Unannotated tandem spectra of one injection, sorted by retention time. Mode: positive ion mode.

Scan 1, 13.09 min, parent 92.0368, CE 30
(52.019, 0.69) (59.931, 0.31) (89.002, 1.00) (90.001, 0.13)

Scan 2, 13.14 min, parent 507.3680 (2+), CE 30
(87.044, 0.25) (89.060, 0.24) (101.060, 0.08) (104.107, 0.31) (115.075, 0.11)
(117.091, 1.00) (133.086, 0.14) (175.133, 0.36) (177.112, 0.08) (233.175, 0.15)
(648.455, 0.11) (706.496, 0.18) (764.537, 0.22) (822.578, 0.11)

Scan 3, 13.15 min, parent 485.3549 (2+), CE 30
(67.897, 0.09) (87.044, 0.26) (89.060, 0.19) (99.080, 0.07) (101.060, 0.07)
(115.075, 0.11) (117.091, 1.00) (133.086, 0.16) (175.133, 0.34) (233.175, 0.16)
(239.149, 0.08) (662.469, 0.17) (720.511, 0.19) (778.552, 0.11)

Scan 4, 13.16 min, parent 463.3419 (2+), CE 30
(87.044, 0.20) (89.060, 0.16) (99.080, 0.07) (115.075, 0.12) (117.091, 1.00)
(118.094, 0.06) (133.085, 0.07) (175.133, 0.33) (195.123, 0.06) (233.175, 0.18)
(618.442, 0.10) (676.484, 0.13) (677.486, 0.06) (734.527, 0.09)

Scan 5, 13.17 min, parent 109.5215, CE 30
(53.360, 0.50) (59.976, 0.54) (67.937, 0.63) (68.585, 0.55) (69.568, 1.00)
(72.779, 0.56) (72.804, 0.55) (84.335, 0.56) (97.423, 0.77)

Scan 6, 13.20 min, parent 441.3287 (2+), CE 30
(87.044, 0.12) (89.060, 0.20) (95.086, 0.08) (115.075, 0.11) (117.091, 1.00)
(133.086, 0.12) (151.075, 0.09) (165.091, 0.20) (175.133, 0.46) (233.175, 0.13)
(424.303, 0.09) (615.433, 0.09) (632.457, 0.09) (690.493, 0.10)

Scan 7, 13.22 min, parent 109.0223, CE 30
(70.058, 1.00) (71.004, 0.67) (72.826, 0.54)

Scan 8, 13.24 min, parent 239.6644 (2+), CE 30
(165.104, 0.07) (203.617, 0.10) (217.633, 1.00) (218.135, 0.29) (225.145, 0.25)
(225.647, 0.09) (239.664, 0.59)

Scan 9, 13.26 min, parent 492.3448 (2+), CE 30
(89.060, 0.10) (101.060, 1.00) (117.091, 0.11) (133.086, 0.05) (692.479, 0.05)
(750.518, 0.04)

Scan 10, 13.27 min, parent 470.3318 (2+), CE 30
(89.060, 0.07) (101.060, 1.00) (102.063, 0.05) (117.091, 0.11) (133.086, 0.05)
(648.454, 0.05) (706.495, 0.05)

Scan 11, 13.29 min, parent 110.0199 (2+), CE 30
(52.793, 0.81) (63.652, 0.72) (68.530, 0.86) (70.032, 1.00) (85.037, 0.79)
(89.951, 0.87) (99.774, 0.71) (112.774, 0.78)

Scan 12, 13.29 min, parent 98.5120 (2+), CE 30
(55.935, 0.10) (56.943, 0.47) (57.935, 1.00) (72.938, 0.78) (79.055, 0.13)
(81.070, 0.36) (87.004, 0.28) (88.004, 0.15) (90.948, 0.28) (97.010, 0.12)
(113.964, 0.30) (115.964, 0.13) (116.972, 0.17) (131.974, 0.18)

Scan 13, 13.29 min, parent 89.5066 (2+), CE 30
(55.935, 0.05) (72.938, 0.26) (75.496, 0.04) (77.999, 0.06) (87.004, 0.82)
(96.009, 0.15) (97.009, 0.04) (98.512, 0.24) (108.958, 0.13) (113.964, 1.00)
(115.964, 0.07) (131.974, 0.59) (154.990, 0.15)

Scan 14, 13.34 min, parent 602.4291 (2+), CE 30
(87.044, 0.30) (89.060, 0.42) (101.060, 0.16) (110.036, 0.09) (115.075, 0.11)
(117.091, 1.00) (133.086, 0.27) (175.133, 0.38) (177.112, 0.10) (193.050, 0.09)
(233.175, 0.14) (838.575, 0.14) (896.617, 0.17) (954.656, 0.11)

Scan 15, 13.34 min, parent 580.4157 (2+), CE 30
(87.044, 0.30) (89.060, 0.31) (101.060, 0.14) (115.075, 0.12) (117.091, 1.00)
(133.086, 0.19) (175.133, 0.41) (177.112, 0.08) (233.175, 0.11) (736.507, 0.10)
(794.546, 0.15) (852.591, 0.20) (910.630, 0.16) (968.670, 0.07)

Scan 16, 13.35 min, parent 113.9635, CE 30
(55.936, 1.00) (60.723, 0.93) (82.479, 0.87) (87.345, 0.92) (87.851, 0.91)
(101.580, 0.88)

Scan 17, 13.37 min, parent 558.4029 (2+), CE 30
(87.044, 0.38) (89.060, 0.31) (99.080, 0.09) (101.060, 0.11) (115.075, 0.13)
(117.091, 1.00) (133.086, 0.18) (175.133, 0.41) (233.175, 0.15) (692.477, 0.09)
(750.521, 0.15) (808.561, 0.21) (866.605, 0.18) (924.641, 0.08)

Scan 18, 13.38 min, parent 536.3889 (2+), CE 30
(87.044, 0.27) (89.060, 0.23) (117.091, 1.00) (133.086, 0.14) (160.076, 0.68)
(161.079, 0.35) (175.133, 0.35) (177.100, 0.12) (233.175, 0.14) (518.382, 0.30)
(536.391, 0.48) (706.495, 0.12) (764.537, 0.15) (822.580, 0.18)

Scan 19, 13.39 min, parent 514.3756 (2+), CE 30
(87.044, 0.33) (89.060, 0.28) (99.080, 0.07) (101.060, 0.09) (115.075, 0.09)
(117.091, 1.00) (133.086, 0.18) (175.133, 0.39) (233.175, 0.14) (662.467, 0.08)
(720.511, 0.17) (778.552, 0.20) (779.554, 0.08) (836.594, 0.13)

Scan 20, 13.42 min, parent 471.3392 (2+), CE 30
(71.086, 0.21) (73.029, 0.09) (80.055, 0.08) (85.101, 0.20) (87.044, 0.22)
(89.060, 1.00) (117.091, 0.29) (133.086, 0.54) (175.133, 0.08) (177.112, 0.21)
(221.138, 0.10) (384.235, 0.40) (384.737, 0.12) (392.749, 0.21)

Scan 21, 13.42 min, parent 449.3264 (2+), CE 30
(71.086, 0.26) (73.029, 0.10) (80.055, 0.08) (85.101, 0.24) (87.044, 0.12)
(89.060, 1.00) (102.068, 0.10) (133.086, 0.55) (177.112, 0.17) (221.139, 0.09)
(362.222, 0.59) (362.724, 0.21) (370.736, 0.19) (740.464, 0.08)

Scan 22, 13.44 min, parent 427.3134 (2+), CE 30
(71.086, 0.26) (73.029, 0.10) (80.055, 0.10) (85.101, 0.27) (87.044, 0.10)
(89.060, 1.00) (133.086, 0.53) (149.096, 0.18) (177.112, 0.18) (221.138, 0.08)
(340.209, 0.63) (340.711, 0.23) (348.722, 0.12) (696.439, 0.10)

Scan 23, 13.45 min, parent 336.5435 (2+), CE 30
(149.023, 0.13) (175.983, 0.27) (176.001, 0.26) (184.988, 0.14) (185.006, 0.13)
(197.996, 0.67) (198.498, 0.11) (207.002, 0.10) (250.009, 0.16) (272.004, 1.00)
(272.505, 0.28) (294.017, 0.30) (323.536, 0.37) (324.037, 0.13)

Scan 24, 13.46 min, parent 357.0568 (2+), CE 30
(149.023, 0.12) (175.983, 0.21) (176.001, 0.20) (193.049, 0.12) (197.996, 0.65)
(250.009, 0.21) (272.003, 1.00) (272.505, 0.28) (294.017, 0.31) (323.536, 0.57)
(324.037, 0.16) (325.036, 0.18) (336.544, 0.15) (344.049, 0.13)

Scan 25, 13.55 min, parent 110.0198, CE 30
(70.036, 1.00) (93.499, 0.51)

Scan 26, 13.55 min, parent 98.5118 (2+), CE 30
(55.055, 0.12) (55.935, 0.10) (56.943, 0.55) (57.935, 1.00) (70.066, 0.10)
(72.938, 0.85) (81.070, 0.44) (87.004, 0.20) (90.948, 0.25) (113.964, 0.33)
(131.974, 0.12) (133.952, 0.09) (146.654, 0.10)

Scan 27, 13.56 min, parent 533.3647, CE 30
(59.050, 0.01) (533.365, 1.00)

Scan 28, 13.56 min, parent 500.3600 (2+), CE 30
(71.086, 0.21) (73.029, 0.18) (80.055, 0.16) (85.101, 0.26) (87.044, 0.21)
(89.060, 1.00) (101.060, 0.35) (102.068, 0.15) (117.091, 0.19) (133.086, 0.59)
(177.112, 0.27) (221.138, 0.13) (413.255, 0.13) (421.770, 0.15)

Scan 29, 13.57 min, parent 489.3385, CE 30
(489.192, 0.01) (489.222, 0.01) (489.340, 1.00) (489.457, 0.01) (489.488, 0.01)

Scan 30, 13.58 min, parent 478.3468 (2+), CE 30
(71.086, 0.27) (73.029, 0.20) (80.055, 0.16) (85.101, 0.30) (87.044, 0.20)
(89.060, 1.00) (101.060, 0.12) (102.068, 0.15) (133.086, 0.56) (177.112, 0.25)
(199.125, 0.11) (221.139, 0.20) (391.244, 0.18) (399.756, 0.12)

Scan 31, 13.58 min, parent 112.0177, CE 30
(52.021, 0.16) (62.924, 0.18) (68.086, 0.38) (68.090, 1.00)

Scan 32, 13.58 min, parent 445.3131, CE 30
(445.184, 0.01) (445.313, 1.00) (445.443, 0.01)

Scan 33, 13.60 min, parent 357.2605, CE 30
(357.169, 0.01) (357.187, 0.01) (357.261, 1.00) (357.335, 0.01) (357.353, 0.01)

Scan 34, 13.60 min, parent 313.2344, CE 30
(313.159, 0.01) (313.174, 0.01) (313.235, 1.00) (313.311, 0.01)

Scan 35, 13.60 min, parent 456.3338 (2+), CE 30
(71.086, 0.35) (73.029, 0.18) (80.055, 0.17) (85.101, 0.39) (87.044, 0.23)
(89.060, 1.00) (102.068, 0.14) (133.086, 0.58) (177.112, 0.29) (199.125, 0.17)
(221.138, 0.18) (243.152, 0.15) (369.230, 0.32) (377.744, 0.16)

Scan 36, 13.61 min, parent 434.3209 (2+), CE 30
(71.086, 0.39) (73.029, 0.21) (80.055, 0.20) (85.101, 0.39) (87.044, 0.19)
(89.060, 1.00) (102.068, 0.18) (133.086, 0.55) (177.112, 0.26) (221.139, 0.25)
(347.217, 0.36) (347.719, 0.12) (355.731, 0.11) (710.453, 0.11)

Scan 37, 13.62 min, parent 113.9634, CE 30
(69.455, 1.00) (97.423, 0.86)

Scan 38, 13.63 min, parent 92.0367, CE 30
(52.019, 0.45) (59.931, 0.21) (66.013, 0.09) (68.078, 0.33) (68.082, 0.33)
(79.997, 0.13) (89.002, 1.00)

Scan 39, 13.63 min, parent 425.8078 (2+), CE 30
(71.086, 0.38) (73.029, 0.18) (80.055, 0.18) (85.101, 0.39) (87.044, 0.22)
(89.060, 1.00) (97.425, 0.10) (102.068, 0.17) (133.086, 0.56) (165.091, 0.43)
(177.112, 0.31) (199.125, 0.13) (221.138, 0.26) (347.218, 0.13)

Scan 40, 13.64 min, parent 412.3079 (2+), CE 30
(71.086, 0.45) (73.029, 0.22) (80.055, 0.20) (85.101, 0.48) (87.044, 0.22)
(89.060, 1.00) (102.067, 0.20) (133.086, 0.57) (177.112, 0.28) (199.125, 0.16)
(221.138, 0.17) (243.151, 0.20) (325.204, 0.45) (666.427, 0.13)

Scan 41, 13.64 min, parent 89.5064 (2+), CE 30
(55.935, 0.06) (72.938, 0.25) (74.998, 0.04) (75.496, 0.05) (87.004, 0.79)
(88.004, 0.05) (96.009, 0.15) (97.009, 0.04) (98.512, 0.22) (108.958, 0.13)
(113.964, 1.00) (115.964, 0.09) (131.974, 0.60) (154.990, 0.16)

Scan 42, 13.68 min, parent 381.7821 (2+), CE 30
(57.070, 0.38) (67.823, 0.32) (71.086, 0.40) (73.029, 0.17) (80.055, 0.14)
(85.101, 0.40) (87.044, 0.22) (89.060, 1.00) (102.068, 0.15) (133.086, 0.48)
(177.112, 0.28) (199.125, 0.16) (221.138, 0.22) (341.179, 0.13)

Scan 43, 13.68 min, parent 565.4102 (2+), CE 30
(87.044, 0.17) (89.060, 0.42) (101.060, 0.40) (110.036, 0.07) (115.075, 0.20)
(117.091, 1.00) (133.086, 0.26) (175.133, 0.44) (177.112, 0.10) (233.174, 0.17)
(283.175, 0.08) (764.536, 0.15) (822.577, 0.17) (880.618, 0.11)

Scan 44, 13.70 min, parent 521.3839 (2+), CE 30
(87.044, 0.15) (89.060, 0.21) (115.075, 0.12) (117.091, 1.00) (133.086, 0.11)
(175.133, 0.40) (233.175, 0.18) (291.217, 0.07) (521.385, 0.09) (676.484, 0.10)
(734.525, 0.13) (792.565, 0.16) (793.576, 0.07) (850.612, 0.10)

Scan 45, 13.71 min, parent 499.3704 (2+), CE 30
(71.086, 0.30) (85.101, 0.34) (87.044, 0.26) (89.060, 0.87) (90.063, 0.14)
(115.075, 0.10) (117.091, 1.00) (133.086, 0.36) (175.133, 0.44) (177.112, 0.13)
(233.175, 0.22) (482.378, 0.49) (690.501, 0.10) (748.543, 0.12)

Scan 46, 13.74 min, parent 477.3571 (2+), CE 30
(68.010, 0.12) (87.044, 0.16) (89.060, 0.19) (99.080, 0.07) (115.075, 0.14)
(117.091, 1.00) (118.094, 0.08) (165.091, 0.06) (175.133, 0.51) (233.175, 0.23)
(291.217, 0.10) (646.472, 0.07) (704.516, 0.11) (762.554, 0.13)

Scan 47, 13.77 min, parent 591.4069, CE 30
(59.050, 0.01) (591.407, 1.00)

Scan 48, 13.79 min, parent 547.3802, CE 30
(60.932, 0.01) (547.381, 1.00)

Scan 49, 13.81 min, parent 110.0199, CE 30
(62.512, 0.56) (70.034, 1.00) (70.060, 0.50) (70.992, 0.49) (82.686, 0.45)
(83.637, 0.45) (90.217, 0.45) (107.592, 0.52)

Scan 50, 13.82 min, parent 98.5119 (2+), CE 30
(56.943, 0.73) (57.935, 1.00) (58.652, 0.17) (59.431, 0.16) (72.937, 0.92)
(73.539, 0.17) (80.416, 0.17) (81.070, 0.89) (89.101, 0.17) (90.948, 0.34)
(102.638, 0.17) (111.629, 0.19) (131.975, 0.31) (155.962, 0.17)

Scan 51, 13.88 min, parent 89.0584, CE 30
(55.935, 0.06) (68.069, 0.05) (68.073, 0.04) (72.938, 0.32) (74.998, 0.08)
(77.999, 0.08) (84.003, 0.05) (86.007, 0.05) (87.004, 1.00)

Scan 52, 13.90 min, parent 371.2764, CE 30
(371.178, 0.01) (371.199, 0.01) (371.277, 1.00) (371.375, 0.01)

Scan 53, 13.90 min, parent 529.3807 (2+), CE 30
(80.055, 0.09) (85.101, 0.66) (87.044, 0.40) (89.060, 1.00) (99.117, 0.10)
(102.068, 0.11) (117.091, 0.10) (124.081, 0.09) (133.086, 0.55) (141.164, 0.12)
(177.112, 0.23) (825.511, 0.07) (842.530, 0.31) (843.533, 0.12)

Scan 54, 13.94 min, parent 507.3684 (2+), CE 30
(71.086, 0.57) (73.029, 0.19) (80.055, 0.17) (85.101, 0.67) (87.044, 0.34)
(89.060, 1.00) (102.068, 0.16) (124.080, 0.11) (133.086, 0.65) (141.164, 0.13)
(177.112, 0.23) (221.139, 0.12) (798.505, 0.32) (799.509, 0.13)

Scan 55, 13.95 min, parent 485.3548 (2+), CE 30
(71.086, 0.57) (73.029, 0.18) (80.055, 0.14) (85.101, 0.69) (87.044, 0.23)
(89.060, 1.00) (102.067, 0.14) (124.081, 0.11) (133.086, 0.63) (141.164, 0.11)
(177.112, 0.23) (369.231, 0.11) (398.252, 0.11) (754.480, 0.27)

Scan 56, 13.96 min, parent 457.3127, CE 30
(50.924, 0.01) (57.070, 0.01) (58.074, 0.01) (71.086, 0.02) (72.089, 0.01)
(85.101, 0.02) (86.104, 0.01) (89.060, 0.02) (90.063, 0.01) (133.086, 0.01)
(193.049, 0.01) (440.357, 0.01) (457.314, 1.00)

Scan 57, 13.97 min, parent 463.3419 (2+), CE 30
(71.086, 0.68) (73.029, 0.20) (80.055, 0.13) (85.101, 0.78) (87.044, 0.24)
(89.060, 1.00) (102.067, 0.15) (133.086, 0.58) (177.112, 0.26) (221.139, 0.11)
(250.159, 0.11) (347.217, 0.16) (376.238, 0.19) (710.453, 0.32)

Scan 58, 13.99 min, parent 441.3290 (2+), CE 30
(71.086, 0.66) (73.029, 0.20) (80.055, 0.17) (85.101, 0.70) (87.044, 0.24)
(89.060, 1.00) (102.068, 0.15) (133.086, 0.56) (177.112, 0.21) (228.146, 0.16)
(325.204, 0.16) (354.225, 0.27) (354.726, 0.11) (666.427, 0.22)

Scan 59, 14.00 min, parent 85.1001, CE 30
(50.790, 0.26) (59.516, 0.27) (64.677, 0.29) (68.424, 0.58) (68.428, 1.00)
(69.070, 0.43)

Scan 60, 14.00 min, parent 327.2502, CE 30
(98.984, 0.02) (327.251, 1.00)

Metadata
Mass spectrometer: Thermo Scientific Q Exactive Plus
